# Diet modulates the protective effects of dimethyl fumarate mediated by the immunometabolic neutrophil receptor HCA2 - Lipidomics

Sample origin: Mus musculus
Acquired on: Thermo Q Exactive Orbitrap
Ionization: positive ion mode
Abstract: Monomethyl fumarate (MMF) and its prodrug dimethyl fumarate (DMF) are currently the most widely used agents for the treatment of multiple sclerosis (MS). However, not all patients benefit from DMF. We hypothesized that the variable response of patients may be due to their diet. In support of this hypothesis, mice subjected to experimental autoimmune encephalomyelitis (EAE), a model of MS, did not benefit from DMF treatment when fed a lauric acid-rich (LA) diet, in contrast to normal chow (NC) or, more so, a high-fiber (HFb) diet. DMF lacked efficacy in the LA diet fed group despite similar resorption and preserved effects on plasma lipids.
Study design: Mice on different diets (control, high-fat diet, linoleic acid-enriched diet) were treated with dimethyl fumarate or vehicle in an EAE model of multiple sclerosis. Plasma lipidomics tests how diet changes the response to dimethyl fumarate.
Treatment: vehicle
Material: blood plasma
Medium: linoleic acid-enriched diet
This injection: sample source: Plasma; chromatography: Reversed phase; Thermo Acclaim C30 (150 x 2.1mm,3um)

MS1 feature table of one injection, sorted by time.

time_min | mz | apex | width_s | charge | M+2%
13.44 | 667.528 | 1.4e6 | 21 | 1 | -
13.44 | 603.497 | 1.2e6 | 12 | - | -
13.44 | 1492.888 | 1.1e6 | 12 | - | -
13.44 | 1487.934 | 9.7e5 | 12 | 1 | 31
13.44 | 942.695 | 8.5e5 | 12 | - | -
13.44 | 1458.908 | 8.5e5 | 12 | 1 | 49
13.44 | 759.612 | 8.2e5 | 37 | - | -
13.44 | 1475.934 | 7.6e5 | 15 | 1 | -
13.44 | 760.620 | 7.5e5 | 29 | 1 | -
13.44 | 1337.869 | 6.9e5 | 12 | 1 | -
13.44 | 1480.889 | 6.0e5 | 12 | 1 | -
13.44 | 926.510 | 4.8e5 | 12 | - | -
13.44 | 641.588 | 4.3e5 | 15 | - | -
13.44 | 1417.122 | 3.2e5 | 24 | 1 | -
13.50 | 830.648 | 6.5e6 | 15 | 1 | 16
13.50 | 808.669 | 2.0e6 | 13 | 1 | -
13.50 | 790.656 | 1.9e6 | 13 | 1 | -
13.50 | 850.668 | 1.7e6 | 21 | 1 | -
13.50 | 628.604 | 1.3e6 | 15 | 1 | -
13.50 | 872.652 | 1.1e6 | 17 | - | -
13.50 | 1359.850 | 7.4e5 | 12 | 1 | -
13.50 | 1620.268 | 6.5e5 | 26 | - | -
13.50 | 1496.923 | 6.3e5 | 13 | - | -
13.54 | 1644.275 | 1.2e6 | 15 | 1 | 54
13.54 | 629.512 | 1.0e6 | 15 | 1 | -
13.54 | 589.520 | 4.2e5 | 13 | - | -
13.54 | 1513.947 | 3.8e5 | 13 | - | -
13.60 | 904.602 | 1.0e7 | 43 | 1 | 15
13.60 | 619.492 | 1.1e6 | 15 | 1 | -
13.60 | 1108.566 | 7.5e5 | 21 | 1 | -
13.60 | 614.536 | 6.9e5 | 15 | - | -
13.60 | 662.573 | 5.2e5 | 21 | - | -
13.65 | 565.567 | 2.7e6 | 15 | 1 | -
13.65 | 972.590 | 1.8e6 | 40 | 1 | 16
13.65 | 852.648 | 1.4e6 | 21 | 1 | -
13.65 | 921.592 | 1.0e6 | 38 | 1 | -
13.65 | 1040.578 | 9.3e5 | 37 | 1 | -
13.65 | 990.746 | 8.9e5 | 12 | 1 | -
13.65 | 894.572 | 7.5e5 | 38 | - | -
13.65 | 718.575 | 7.1e5 | 28 | 1 | -
13.65 | 918.617 | 6.8e5 | 40 | - | -
13.65 | 837.116 | 5.9e5 | 21 | 1 | -
13.65 | 765.561 | 4.5e5 | 12 | - | -
13.65 | 810.634 | 4.5e5 | 12 | - | -
13.65 | 665.588 | 4.1e5 | 12 | - | -
13.65 | 1176.553 | 3.6e5 | 21 | - | -
13.65 | 986.608 | 3.1e5 | 24 | 1 | -
13.69 | 587.549 | 9.9e5 | 15 | 1 | -
13.69 | 761.653 | 8.4e5 | 22 | 1 | -
13.69 | 796.586 | 7.5e5 | 18 | 1 | -
13.69 | 916.603 | 3.7e5 | 21 | 1 | -
13.74 | 826.631 | 9.0e6 | 18 | 1 | -
13.74 | 831.694 | 4.3e6 | 18 | 1 | 16
13.74 | 846.636 | 3.4e6 | 31 | 1 | -
13.74 | 848.613 | 1.7e6 | 18 | 1 | -
13.74 | 853.681 | 1.5e6 | 15 | 1 | -
13.74 | 868.620 | 6.6e5 | 18 | 1 | -
13.74 | 1635.277 | 4.7e5 | 13 | 1 | -
13.74 | 639.572 | 4.6e5 | 15 | - | -
13.79 | 821.651 | 1.4e7 | 16 | 1 | 14
13.79 | 889.640 | 1.8e6 | 18 | 1 | 14
13.79 | 764.640 | 1.0e6 | 16 | 1 | -
13.79 | 782.654 | 7.5e5 | 16 | - | -
13.79 | 602.588 | 5.3e5 | 10 | - | -
13.79 | 957.627 | 4.9e5 | 19 | 1 | -
13.79 | 1025.616 | 3.6e5 | 16 | - | -
13.84 | 1492.888 | 1.1e7 | 16 | 1 | 38
13.84 | 1487.933 | 9.4e6 | 16 | 1 | 41
13.84 | 1514.868 | 1.6e6 | 16 | 1 | 35
13.84 | 768.930 | 1.2e6 | 16 | 2 | -
13.84 | 964.730 | 8.3e5 | 13 | 1 | -
13.84 | 756.591 | 7.8e5 | 16 | - | -
13.84 | 1680.294 | 6.8e5 | 10 | 1 | -
13.84 | 757.596 | 6.3e5 | 23 | - | -
13.84 | 1452.895 | 5.9e5 | 16 | 1 | 86
13.84 | 615.497 | 5.8e5 | 16 | 1 | -
13.84 | 1582.858 | 5.7e5 | 16 | 1 | 48
13.84 | 1504.881 | 5.4e5 | 18 | - | -
13.84 | 1515.369 | 5.3e5 | 10 | 2 | -
13.84 | 1655.282 | 4.0e5 | 19 | - | -
13.84 | 1175.742 | 3.5e5 | 13 | 2 | -
13.84 | 1168.763 | 3.5e5 | 13 | - | -
13.91 | 682.635 | 4.6e6 | 13 | 1 | 11
13.91 | 641.512 | 3.8e6 | 16 | 1 | 8
13.91 | 844.687 | 3.7e6 | 13 | 1 | -
13.91 | 664.624 | 9.7e5 | 13 | 1 | -
13.91 | 636.558 | 7.5e5 | 16 | - | -
13.91 | 634.575 | 7.3e5 | 16 | - | -
13.91 | 612.593 | 6.8e5 | 13 | 1 | -
13.91 | 986.715 | 4.2e5 | 16 | 1 | -
13.91 | 934.659 | 3.8e5 | 10 | 1 | -
13.91 | 730.611 | 3.2e5 | 37 | - | -
13.96 | 649.518 | 1.7e6 | 13 | - | -
13.96 | 1455.137 | 6.2e5 | 19 | - | -
13.96 | 1481.151 | 5.4e5 | 16 | 1 | 47
14.01 | 667.528 | 1.7e7 | 16 | 1 | 11
14.01 | 662.573 | 4.0e6 | 16 | 1 | 11
14.01 | 776.618 | 3.1e6 | 20 | 1 | 13
14.01 | 780.592 | 2.8e6 | 16 | 1 | -
14.01 | 627.536 | 1.8e6 | 13 | 1 | -
14.01 | 693.544 | 1.8e6 | 16 | 1 | -
14.01 | 829.681 | 1.7e6 | 16 | 1 | -
14.01 | 874.669 | 1.7e6 | 23 | 1 | 19
14.01 | 683.502 | 1.1e6 | 16 | 1 | -
14.01 | 645.546 | 9.8e5 | 16 | 1 | -
14.01 | 591.572 | 9.2e5 | 16 | 1 | -
14.01 | 805.681 | 9.0e5 | 16 | 1 | -
14.01 | 1010.723 | 7.3e5 | 13 | 1 | -
14.01 | 830.607 | 6.5e5 | 16 | 1 | -
14.01 | 688.588 | 4.2e5 | 16 | 1 | -
14.01 | 339.289 | 4.1e5 | 16 | - | -
14.01 | 896.651 | 4.0e5 | 19 | 1 | -
14.01 | 824.555 | 4.0e5 | 16 | - | -
14.06 | 824.653 | 6.1e6 | 19 | 1 | 9
14.06 | 772.587 | 7.8e5 | 23 | 1 | -
14.06 | 768.591 | 3.6e5 | 19 | 1 | -
14.06 | 1502.933 | 3.2e5 | 16 | - | -
14.06 | 853.649 | 3.1e5 | 16 | - | -
14.11 | 773.655 | 1.0e7 | 23 | 1 | 12
14.11 | 798.639 | 4.7e6 | 20 | 1 | -
14.11 | 656.620 | 2.5e6 | 13 | 1 | 11
14.11 | 795.637 | 2.4e6 | 23 | 1 | 12
14.11 | 754.576 | 1.9e6 | 16 | 1 | -
14.11 | 820.619 | 8.3e5 | 20 | 1 | -
14.11 | 1469.154 | 7.7e5 | 16 | 1 | 51
14.11 | 638.609 | 7.1e5 | 13 | 1 | -
14.11 | 802.573 | 6.4e5 | 23 | 1 | -
14.11 | 776.563 | 4.1e5 | 13 | - | -
14.11 | 861.683 | 3.1e5 | 17 | - | -
14.17 | 862.630 | 7.4e6 | 16 | 1 | -
14.17 | 864.648 | 7.0e6 | 17 | 1 | -
14.17 | 892.602 | 5.6e6 | 20 | 1 | 16
14.17 | 772.623 | 2.2e6 | 25 | 1 | -
14.17 | 930.618 | 1.8e6 | 16 | 1 | 18
14.17 | 886.631 | 1.3e6 | 20 | 1 | -
14.17 | 960.590 | 1.3e6 | 19 | 1 | 14
14.17 | 825.685 | 1.0e6 | 19 | 1 | 22
14.17 | 1028.578 | 7.4e5 | 22 | 1 | 17
14.17 | 909.591 | 6.5e5 | 19 | 1 | -
14.17 | 882.573 | 5.1e5 | 16 | 1 | 55
14.17 | 1642.279 | 4.3e5 | 12 | 1 | 52
14.17 | 794.606 | 3.8e5 | 23 | - | -
14.17 | 998.605 | 3.6e5 | 16 | 1 | -
14.22 | 804.592 | 2.6e6 | 19 | 1 | -
14.22 | 870.635 | 1.5e6 | 16 | 1 | -
14.22 | 888.646 | 1.2e6 | 16 | - | -
14.22 | 826.572 | 6.6e5 | 29 | 1 | -
14.22 | 1096.565 | 5.0e5 | 25 | 1 | -
14.22 | 848.554 | 4.4e5 | 13 | - | -
14.22 | 802.696 | 4.1e5 | 16 | - | -
14.22 | 1171.783 | 3.8e5 | 13 | 1 | 35
14.22 | 878.661 | 3.1e5 | 22 | 1 | -
14.26 | 848.653 | 7.6e6 | 22 | 1 | -
14.26 | 866.663 | 6.2e6 | 22 | 1 | 17
14.26 | 655.528 | 3.3e5 | 10 | 1 | -
14.29 | 818.647 | 4.9e6 | 13 | 1 | 16
14.29 | 705.565 | 3.5e6 | 13 | 1 | 11
14.29 | 700.609 | 9.2e5 | 16 | 1 | -
14.29 | 703.549 | 8.2e5 | 32 | - | -
14.29 | 616.603 | 7.9e5 | 13 | 1 | -
14.29 | 1653.305 | 4.1e5 | 10 | - | -
14.29 | 844.619 | 4.1e5 | 23 | - | -
14.34 | 850.669 | 9.9e6 | 35 | 1 | 14
14.34 | 666.640 | 6.5e6 | 14 | 1 | 10
14.34 | 828.693 | 6.4e6 | 14 | 1 | 15
14.34 | 778.657 | 1.7e6 | 13 | 1 | 15
14.34 | 796.669 | 1.3e6 | 13 | 1 | -
14.34 | 648.629 | 1.2e6 | 14 | 1 | -
14.34 | 1203.808 | 5.4e5 | 10 | 1 | -
14.34 | 918.663 | 3.5e5 | 10 | - | -
14.34 | 874.265 | 3.2e5 | 10 | - | -
14.38 | 822.637 | 3.6e6 | 24 | 1 | -
14.38 | 936.705 | 1.2e6 | 17 | 1 | 24
14.38 | 1181.827 | 6.5e5 | 10 | 1 | -
14.43 | 1078.974 | 8.0e6 | 13 | 1 | 30
14.43 | 569.433 | 7.8e6 | 15 | 1 | 10
14.43 | 531.477 | 7.4e6 | 13 | 1 | -
14.43 | 782.606 | 4.5e6 | 13 | 1 | 13
14.43 | 1083.929 | 3.0e6 | 9 | 1 | -
14.43 | 1121.966 | 2.9e6 | 13 | 1 | -
14.43 | 576.535 | 1.5e6 | 15 | - | -
14.43 | 641.586 | 1.3e6 | 24 | 1 | 13
14.43 | 535.472 | 7.7e5 | 13 | - | -
14.43 | 704.555 | 7.3e5 | 20 | - | -
14.43 | 492.442 | 6.1e5 | 13 | - | -
14.43 | 479.410 | 5.2e5 | 13 | - | -
14.49 | 1147.981 | 4.6e6 | 10 | - | -
14.49 | 756.590 | 3.4e6 | 16 | 1 | -
14.49 | 551.504 | 2.7e6 | 10 | 1 | -
14.49 | 770.649 | 1.5e6 | 23 | 1 | -
14.49 | 586.540 | 1.4e6 | 13 | 1 | -
14.49 | 590.586 | 6.2e5 | 16 | 1 | -
14.49 | 890.641 | 5.4e5 | 16 | - | -
14.49 | 664.456 | 5.3e5 | 25 | - | -
14.49 | 771.606 | 4.0e5 | 25 | - | -
14.49 | 779.575 | 3.6e5 | 13 | - | -
14.49 | 963.726 | 3.3e5 | 13 | - | -
14.55 | 730.574 | 1.7e7 | 16 | 1 | -
14.55 | 1238.049 | 1.3e7 | 10 | - | -
14.55 | 986.720 | 9.0e6 | 14 | 1 | 23
14.55 | 748.621 | 8.2e6 | 31 | 1 | 13
14.55 | 313.273 | 5.3e6 | 14 | - | -
14.55 | 802.675 | 5.2e6 | 14 | - | -
14.55 | 821.649 | 4.9e6 | 19 | - | -
14.55 | 1186.018 | 4.7e6 | 14 | 1 | 32
14.55 | 640.622 | 4.3e6 | 14 | 1 | -
14.55 | 549.486 | 4.2e6 | 22 | 1 | -
14.55 | 752.556 | 3.3e6 | 16 | 1 | -
14.55 | 667.526 | 2.7e6 | 14 | 1 | -
14.55 | 575.501 | 2.1e6 | 14 | 1 | -
14.55 | 685.498 | 1.8e6 | 14 | 1 | -
14.55 | 752.639 | 1.8e6 | 19 | 1 | 16
14.55 | 595.529 | 1.4e6 | 14 | - | -
14.55 | 774.540 | 1.4e6 | 14 | - | -
14.55 | 1143.027 | 1.3e6 | 10 | - | -
14.55 | 589.555 | 1.2e6 | 14 | 1 | -
14.55 | 622.612 | 1.0e6 | 14 | - | -
14.55 | 627.534 | 8.7e5 | 14 | - | -
14.55 | 1008.701 | 7.4e5 | 14 | - | -
14.55 | 753.486 | 5.7e5 | 14 | - | -
14.55 | 842.526 | 5.7e5 | 14 | - | -
14.55 | 698.593 | 5.1e5 | 32 | 1 | -
14.55 | 798.599 | 4.5e5 | 14 | - | -
14.59 | 339.288 | 9.7e6 | 12 | 1 | -
14.59 | 806.605 | 6.4e6 | 12 | 1 | 11
14.59 | 621.545 | 1.7e6 | 12 | - | -
14.59 | 662.570 | 1.5e6 | 19 | 1 | -
14.59 | 659.500 | 1.3e6 | 12 | - | -
14.59 | 828.587 | 1.0e6 | 12 | - | -
14.59 | 665.585 | 7.8e5 | 12 | - | -
14.65 | 656.581 | 1.3e7 | 15 | 1 | -
14.65 | 1160.001 | 5.1e6 | 13 | 1 | 29
14.65 | 1261.998 | 2.1e6 | 10 | - | -
14.65 | 702.495 | 1.2e6 | 9 | - | -
14.70 | 828.645 | 9.1e6 | 29 | 1 | 20
14.70 | 796.618 | 3.8e6 | 22 | 1 | -
14.70 | 971.641 | 2.8e6 | 30 | 1 | -
14.70 | 1039.628 | 1.4e6 | 28 | - | -
14.70 | 850.628 | 1.1e6 | 19 | - | -
14.70 | 756.670 | 3.3e5 | 42 | - | -
14.76 | 903.652 | 1.2e7 | 24 | 1 | 15
14.76 | 1456.201 | 9.3e6 | 10 | 1 | 51
14.76 | 780.589 | 7.4e6 | 13 | 1 | -
14.76 | 851.637 | 6.2e6 | 18 | 1 | 22
14.76 | 846.632 | 5.0e6 | 17 | 1 | -
14.76 | 1682.836 | 4.7e6 | 14 | 2 | -
14.76 | 1594.271 | 2.4e6 | 10 | 1 | -
14.76 | 835.599 | 1.9e6 | 21 | 1 | -
14.76 | 1309.989 | 1.3e6 | 14 | 2 | -
14.76 | 1140.924 | 1.2e6 | 14 | 2 | -
14.76 | 917.671 | 1.0e6 | 21 | 1 | -
14.76 | 1284.494 | 1.0e6 | 14 | 2 | -
14.76 | 916.678 | 8.6e5 | 13 | - | -
14.80 | 1648.842 | 1.7e7 | 14 | 1 | -
14.80 | 1242.003 | 1.6e7 | 14 | 2 | -
14.80 | 1446.181 | 1.4e7 | 14 | 1 | 40
14.80 | 1275.996 | 4.4e6 | 14 | 2 | -
14.80 | 1637.338 | 4.4e6 | 14 | - | -
14.80 | 744.625 | 4.3e6 | 24 | 1 | -
14.80 | 1716.328 | 3.6e6 | 14 | 1 | 73
14.80 | 776.591 | 3.5e6 | 14 | 1 | -
14.80 | 795.674 | 3.0e6 | 14 | 1 | -
14.80 | 836.164 | 2.7e6 | 18 | - | -
14.80 | 383.314 | 2.0e6 | 18 | - | -
14.80 | 876.681 | 1.6e6 | 17 | 1 | -
14.80 | 815.770 | 1.5e6 | 14 | - | -
14.80 | 1660.313 | 1.2e6 | 11 | - | -
14.80 | 1678.323 | 1.1e6 | 14 | 1 | -
14.80 | 1271.483 | 9.8e5 | 25 | 2 | -
14.80 | 1609.297 | 8.4e5 | 21 | - | -
14.87 | 1506.899 | 1.1e7 | 18 | 1 | 40
14.87 | 467.409 | 7.4e6 | 14 | 1 | -
14.87 | 962.718 | 5.0e6 | 24 | 1 | -
14.87 | 1631.329 | 4.5e6 | 18 | - | -
14.87 | 1653.312 | 4.3e6 | 18 | - | -
14.87 | 1578.123 | 3.3e6 | 14 | 1 | -
14.87 | 2298.596 | 3.0e6 | 11 | 1 | -
14.87 | 1545.266 | 2.8e6 | 14 | 1 | 61
14.87 | 1578.624 | 2.7e6 | 14 | - | -
14.87 | 1569.266 | 7.3e5 | 28 | - | -
14.87 | 874.666 | 5.5e5 | 45 | - | -
14.93 | 772.274 | 1.4e7 | 11 | 1 | 56
14.93 | 732.589 | 8.2e6 | 15 | 1 | 13
14.93 | 591.571 | 3.2e6 | 18 | 1 | -
14.93 | 1270.038 | 2.5e6 | 18 | 1 | -
14.93 | 1244.490 | 2.5e6 | 21 | - | -
14.93 | 602.587 | 1.7e6 | 15 | - | -
14.93 | 1472.200 | 1.6e6 | 15 | 1 | -
14.93 | 1483.222 | 1.4e6 | 11 | - | -
14.93 | 726.622 | 1.3e6 | 11 | - | -
14.93 | 1635.311 | 1.2e6 | 28 | 1 | -
14.93 | 754.570 | 1.1e6 | 15 | - | -
14.93 | 1482.218 | 9.1e5 | 15 | - | -
14.93 | 1720.297 | 6.8e5 | 15 | - | -
14.93 | 766.607 | 4.3e5 | 29 | - | -
15.00 | 812.615 | 1.4e7 | 18 | - | -
15.00 | 842.661 | 1.3e7 | 26 | 1 | 14
15.00 | 1622.330 | 6.3e6 | 22 | - | -
15.00 | 1600.351 | 2.5e6 | 14 | 1 | -
15.00 | 1603.308 | 2.5e6 | 22 | 1 | 71
15.00 | 864.644 | 2.3e6 | 26 | 1 | -
15.00 | 1231.481 | 1.3e6 | 14 | - | -
15.00 | 854.604 | 9.9e5 | 25 | 1 | -
15.00 | 1607.273 | 9.8e5 | 14 | - | -
15.00 | 890.663 | 9.6e5 | 18 | 1 | -
15.00 | 808.622 | 8.3e5 | 15 | - | -
15.00 | 1281.839 | 7.4e5 | 22 | 1 | -
15.00 | 1655.266 | 7.2e5 | 21 | 1 | -
15.00 | 780.553 | 6.0e5 | 75 | - | -
15.00 | 1264.477 | 5.9e5 | 18 | - | -
15.00 | 893.623 | 5.8e5 | 14 | - | -
15.05 | 877.638 | 7.4e6 | 18 | 1 | 14
15.05 | 1597.320 | 4.7e6 | 11 | 1 | -
15.05 | 1625.286 | 4.7e6 | 18 | - | -
15.05 | 906.616 | 4.5e6 | 29 | 1 | 16
15.05 | 756.591 | 3.6e6 | 18 | 1 | -
15.05 | 1430.182 | 2.0e6 | 14 | 1 | 70
15.05 | 880.601 | 1.6e6 | 14 | 1 | -
15.05 | 825.621 | 1.4e6 | 14 | 1 | -
15.05 | 750.574 | 1.2e6 | 14 | - | -
15.05 | 819.693 | 1.2e6 | 14 | - | -
15.05 | 1600.267 | 8.2e5 | 19 | - | -
15.05 | 894.629 | 7.6e5 | 25 | 1 | -
15.05 | 771.640 | 7.3e5 | 11 | - | -
15.05 | 1610.303 | 6.0e5 | 19 | - | -
15.05 | 867.612 | 5.1e5 | 17 | - | -
15.05 | 923.604 | 3.6e5 | 28 | - | -
15.11 | 800.652 | 1.3e7 | 25 | 1 | 14
15.11 | 782.607 | 5.4e6 | 17 | 1 | 14
15.11 | 643.527 | 3.1e6 | 21 | 1 | 10
15.11 | 822.632 | 2.7e6 | 21 | 1 | -
15.11 | 670.634 | 1.9e6 | 14 | 1 | -
15.11 | 945.626 | 1.4e6 | 14 | 1 | -
15.11 | 641.587 | 1.3e6 | 14 | - | -
15.11 | 804.587 | 7.7e5 | 18 | 1 | -
15.11 | 1013.613 | 7.4e5 | 21 | - | -
15.11 | 1459.158 | 6.3e5 | 17 | 1 | 70
15.11 | 1082.607 | 3.3e5 | 18 | - | -
15.18 | 659.522 | 1.7e7 | 29 | 1 | 8
15.18 | 654.566 | 1.6e7 | 29 | 1 | -
15.18 | 1619.327 | 1.1e7 | 11 | 1 | 66
15.18 | 854.665 | 1.5e6 | 21 | 1 | -
15.18 | 1632.293 | 1.4e6 | 21 | 1 | -
15.18 | 437.362 | 1.3e6 | 25 | - | -
15.18 | 675.495 | 1.2e6 | 21 | 1 | -
15.18 | 1296.055 | 1.1e6 | 14 | 1 | -
15.18 | 761.626 | 6.3e5 | 68 | 1 | -
15.18 | 782.684 | 6.3e5 | 18 | - | -
15.18 | 1280.056 | 6.1e5 | 18 | 1 | -
15.18 | 836.616 | 6.0e5 | 34 | - | -
15.18 | 754.656 | 5.4e5 | 28 | - | -
15.18 | 652.625 | 5.1e5 | 25 | - | -
15.18 | 1445.188 | 4.4e5 | 11 | - | -
15.18 | 1658.305 | 4.3e5 | 31 | - | -
15.18 | 339.289 | 3.8e5 | 18 | - | -
15.23 | 1648.301 | 8.0e6 | 14 | 1 | 63
15.23 | 1645.345 | 7.9e6 | 14 | 1 | 38
15.23 | 680.583 | 7.4e6 | 17 | 1 | 15
15.23 | 669.543 | 6.4e6 | 14 | 1 | 11
15.23 | 892.679 | 5.6e6 | 18 | 1 | 18
15.23 | 668.595 | 5.2e6 | 14 | 1 | -
15.23 | 612.608 | 5.1e6 | 14 | 1 | -
15.23 | 1469.196 | 4.2e6 | 14 | 1 | 51
15.23 | 628.603 | 3.6e6 | 14 | 1 | -
15.23 | 839.696 | 3.0e6 | 21 | 1 | 13
15.23 | 664.587 | 2.6e6 | 18 | 1 | -
15.23 | 648.629 | 2.3e6 | 14 | - | -
15.23 | 1495.212 | 1.9e6 | 10 | - | -
15.23 | 646.613 | 1.8e6 | 14 | - | -
15.23 | 914.662 | 1.1e6 | 14 | 1 | -
15.23 | 1485.175 | 8.5e5 | 18 | 1 | -
15.23 | 1479.207 | 8.3e5 | 10 | - | -
15.23 | 1481.214 | 7.1e5 | 10 | - | -
15.23 | 861.684 | 7.1e5 | 21 | - | -
15.23 | 988.735 | 5.2e5 | 13 | 1 | -
15.23 | 633.583 | 4.2e5 | 13 | - | -
15.29 | 685.538 | 9.7e6 | 13 | 1 | 11
15.29 | 621.543 | 1.4e6 | 13 | - | -
15.29 | 519.441 | 1.3e6 | 13 | - | -
15.29 | 774.602 | 1.0e6 | 13 | - | -
15.29 | 701.512 | 6.8e5 | 10 | - | -
15.29 | 1036.625 | 6.7e5 | 13 | - | -
15.29 | 974.606 | 5.2e5 | 28 | 1 | -
15.29 | 1042.593 | 3.9e5 | 21 | - | -
15.40 | 1590.309 | 8.8e6 | 10 | 1 | 53
15.40 | 529.462 | 4.3e6 | 17 | 1 | -
15.40 | 758.607 | 3.5e6 | 16 | 1 | 12
15.40 | 666.568 | 2.0e6 | 10 | - | -
15.40 | 806.615 | 1.9e6 | 16 | 1 | -
15.40 | 874.633 | 1.4e6 | 13 | 1 | 18
15.40 | 617.588 | 1.1e6 | 16 | 1 | -
15.40 | 602.588 | 9.3e5 | 13 | - | -
15.40 | 569.454 | 8.1e5 | 10 | - | -
15.40 | 1426.241 | 6.7e5 | 20 | - | -
15.40 | 473.399 | 6.5e5 | 13 | - | -
15.40 | 780.590 | 6.2e5 | 16 | 1 | -
15.40 | 1487.940 | 5.8e5 | 10 | - | -
15.40 | 1503.964 | 4.0e5 | 13 | - | -
15.40 | 920.710 | 3.2e5 | 13 | - | -
15.46 | 604.603 | 1.5e7 | 13 | 1 | 10
